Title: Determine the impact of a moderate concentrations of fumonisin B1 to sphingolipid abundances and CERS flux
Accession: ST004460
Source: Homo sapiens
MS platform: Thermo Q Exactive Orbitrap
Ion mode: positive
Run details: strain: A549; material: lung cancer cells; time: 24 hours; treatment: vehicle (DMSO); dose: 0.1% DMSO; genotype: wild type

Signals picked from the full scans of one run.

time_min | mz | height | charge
9.54 | 441.334 | 5.2e5 | 1
9.54 | 325.126 | 3.8e5 | -
9.54 | 538.444 | 3.7e5 | 1
9.54 | 358.331 | 2.8e5 | -
9.54 | 365.320 | 2.5e5 | -
9.54 | 419.352 | 1.8e5 | -
9.54 | 577.483 | 1.7e5 | -
9.55 | 436.342 | 5.7e5 | 1
9.56 | 495.269 | 3.1e5 | -
9.56 | 880.620 | 1.6e5 | -
9.57 | 575.502 | 2.2e5 | -
9.58 | 901.521 | 2.7e5 | -
9.59 | 388.342 | 3.3e5 | -
9.59 | 666.619 | 1.9e5 | -
9.59 | 710.455 | 1.7e5 | 1
9.60 | 371.316 | 1.4e6 | 1
9.60 | 393.297 | 3.1e5 | 1
9.60 | 783.574 | 2.1e5 | -
9.63 | 730.547 | 3.7e5 | 1
9.63 | 596.510 | 3.0e5 | 1
9.63 | 752.529 | 2.2e5 | 1
9.64 | 505.462 | 2.4e5 | 1
9.67 | 1153.175 | 1.6e5 | 1
9.68 | 360.290 | 2.4e5 | 1
9.69 | 320.292 | 4.5e5 | 1
9.70 | 623.645 | 1.5e6 | 1
9.70 | 609.629 | 3.9e5 | 1
9.70 | 358.368 | 2.2e5 | -
9.71 | 334.308 | 1.3e6 | 1
9.71 | 552.484 | 2.5e5 | -
9.71 | 645.627 | 2.4e5 | 1
9.71 | 387.362 | 2.1e5 | 1
9.71 | 407.350 | 2.0e5 | 1
9.73 | 368.425 | 1.0e6 | -
9.75 | 336.290 | 2.6e5 | -
9.75 | 319.263 | 2.3e5 | 1
9.76 | 369.428 | 2.9e5 | -
9.76 | 749.544 | 2.4e5 | 1
9.80 | 776.298 | 1.2e6 | 1
9.80 | 798.279 | 7.1e5 | 1
